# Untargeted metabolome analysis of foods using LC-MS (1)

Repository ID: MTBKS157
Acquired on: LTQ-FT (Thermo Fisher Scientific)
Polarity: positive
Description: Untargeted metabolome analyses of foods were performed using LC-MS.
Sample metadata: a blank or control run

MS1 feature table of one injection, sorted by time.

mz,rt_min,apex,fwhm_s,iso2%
920.639,103.89,4.7e3,32,-
700.560,103.89,3.9e3,50,-
1104.753,103.89,3.8e3,41,-
758.600,103.89,3.5e3,19,-
460.331,103.92,4.2e3,31,-
436.273,103.92,3.7e3,99,-
672.411,103.92,3.4e3,68,-
502.179,103.92,3.3e3,27,-
360.275,103.92,3.0e3,26,-
695.500,103.92,2.9e3,77,-
394.577,103.94,4.0e3,49,-
774.480,104.03,3.2e3,66,-
271.188,104.03,3.0e3,86,-
654.577,104.06,5.2e3,34,-
496.276,104.06,3.2e3,7,-
249.206,104.06,2.9e3,16,-
394.589,104.09,4.7e3,12,-
716.553,104.09,3.5e3,21,-
1380.968,104.12,5.6e3,34,-
424.933,104.12,5.4e3,46,-
920.668,104.12,3.9e3,16,-
1104.791,104.12,3.2e3,14,-
422.297,104.12,3.2e3,12,-
280.248,104.15,3.4e3,46,-
854.212,104.17,3.8e3,12,-
1164.344,104.20,3.0e3,102,-
730.569,104.20,2.9e3,77,-
700.428,104.23,2.8e3,141,-
271.188,104.23,2.7e3,17,-
672.527,104.26,4.3e3,27,-
394.572,104.26,3.7e3,12,-
552.380,104.26,2.8e3,33,-
554.318,104.29,2.7e3,107,-
656.401,104.29,2.7e3,64,-
1016.304,104.29,2.7e3,77,-
694.497,104.32,4.1e3,19,-
280.248,104.32,3.2e3,17,-
552.430,104.35,4.5e3,7,-
686.543,104.35,3.4e3,77,-
564.882,104.35,2.9e3,77,-
644.592,104.38,4.6e3,31,-
472.295,104.38,2.5e3,38,-
628.501,104.41,4.3e3,21,-
1234.365,104.41,3.2e3,43,-
892.545,104.41,3.0e3,38,-
271.188,104.41,2.5e3,39,-
1104.794,104.43,4.0e3,14,-
424.939,104.43,3.3e3,19,-
744.454,104.43,2.5e3,50,-
552.413,104.46,5.8e3,27,-
642.516,104.46,3.8e3,38,-
920.670,104.46,3.7e3,14,-
460.346,104.46,3.7e3,38,-
776.474,104.46,2.9e3,22,-
820.502,104.49,4.3e3,43,-
614.500,104.49,2.5e3,63,-
1148.330,104.52,5.1e3,81,-
686.558,104.52,2.8e3,127,-
1147.331,104.55,4.4e3,79,-
686.543,104.55,2.6e3,32,-
644.592,104.57,4.3e3,32,-
598.490,104.57,3.3e3,74,-
1149.328,104.60,3.2e3,50,-
460.339,104.63,4.4e3,29,-
297.290,104.63,4.2e3,14,-
920.652,104.63,4.2e3,12,-
568.479,104.63,2.8e3,82,-
1237.365,104.63,2.6e3,75,-
540.448,104.66,4.2e3,17,-
460.333,104.66,3.1e3,16,-
434.275,104.66,2.5e3,24,-
534.328,104.66,2.5e3,34,-
508.312,104.69,2.8e3,31,-
468.281,104.69,2.6e3,39,-
392.264,104.72,4.3e3,45,-
714.575,104.72,3.0e3,27,-
424.941,104.75,5.6e3,15,-
654.576,104.75,5.2e3,27,-
394.589,104.75,5.1e3,24,-
920.681,104.75,4.6e3,10,-
460.350,104.75,4.5e3,29,-
1000.290,104.75,4.1e3,34,-
502.198,104.75,3.8e3,17,-
598.344,104.75,3.3e3,51,-
700.574,104.75,3.1e3,62,-
558.313,104.75,2.6e3,58,-
280.248,104.78,3.6e3,17,-
424.254,104.78,3.5e3,32,-
496.421,104.78,2.8e3,17,-
1220.351,104.78,2.8e3,26,-
1163.345,104.80,5.0e3,77,-
874.373,104.80,3.0e3,15,-
249.206,104.80,2.9e3,27,-
466.411,104.80,2.8e3,19,-
422.239,104.80,2.5e3,111,-
613.812,104.83,5.8e3,8,-
794.334,104.83,5.2e3,15,-
631.191,104.83,3.9e3,7,-
1236.365,104.83,3.0e3,50,-
584.474,104.83,2.7e3,14,-
391.285,104.83,2.5e3,27,-
700.429,104.86,3.1e3,10,-
542.318,104.86,3.1e3,24,-
540.448,104.86,2.6e3,8,-
1001.290,104.89,2.5e3,57,-
454.283,104.92,4.2e3,7,-
392.265,104.92,3.9e3,8,-
1146.331,104.95,5.4e3,51,-
716.438,104.95,4.8e3,31,-
656.227,104.95,4.0e3,10,-
805.494,104.95,3.1e3,15,-
670.547,104.95,2.6e3,26,-
644.218,104.95,2.4e3,12,-
789.113,104.97,5.5e3,18,-
394.570,104.97,3.6e3,7,-
1110.241,104.97,3.3e3,24,-
670.708,105.10,4.9e3,19,-
1351.442,105.10,4.1e3,13,-
520.964,105.12,6.1e3,14,-
745.537,105.12,5.9e3,15,-
613.821,105.12,4.2e3,16,-
207.017,105.12,3.9e3,14,-
957.121,105.14,6.1e3,16,-
450.786,105.14,5.9e3,16,-
299.912,105.14,5.5e3,7,-
830.491,105.14,4.9e3,12,-
737.586,105.14,4.6e3,9,-
565.605,105.17,6.0e3,19,-
516.724,105.17,6.0e3,17,-
498.788,105.17,5.8e3,7,-
752.553,105.17,5.7e3,11,-
519.960,105.17,5.6e3,19,-
737.493,105.17,5.5e3,12,-
449.940,105.17,5.4e3,16,-
520.725,105.17,4.3e3,10,-
169.977,105.17,4.2e3,10,-
403.808,105.19,5.5e3,13,-
558.579,105.19,3.7e3,26,-
563.663,105.21,5.1e3,10,-
470.760,105.21,2.8e3,12,-
502.206,105.24,5.2e3,14,-
620.661,105.24,4.7e3,14,-
301.888,105.26,4.7e3,6,-
141.958,105.29,4.3e3,6,-
495.816,105.29,3.6e3,5,-
480.709,105.29,2.5e3,20,-
594.641,105.32,5.2e3,21,-
429.733,105.32,5.2e3,14,-
1380.929,105.34,4.6e3,11,-
920.648,105.34,3.5e3,10,-
696.561,105.34,3.4e3,22,-
477.714,105.34,2.9e3,19,-
329.808,105.34,2.7e3,15,-
141.958,105.40,3.8e3,13,-
424.945,105.42,3.5e3,8,-
920.689,105.42,2.8e3,13,-
552.427,105.45,4.3e3,10,-
262.857,105.45,3.7e3,12,-
739.488,105.48,3.4e3,24,-
579.634,105.48,3.2e3,30,-
303.883,105.54,3.0e3,13,-
613.773,105.56,5.7e3,11,-
552.397,105.56,4.1e3,13,-
424.927,105.56,3.2e3,11,-
394.573,105.56,3.2e3,9,-
613.787,105.69,3.8e3,20,-
690.488,105.79,3.7e3,10,-
789.122,105.79,2.9e3,22,-
467.837,105.82,3.0e3,85,-
613.762,105.85,2.9e3,14,-
690.479,105.85,2.8e3,10,-
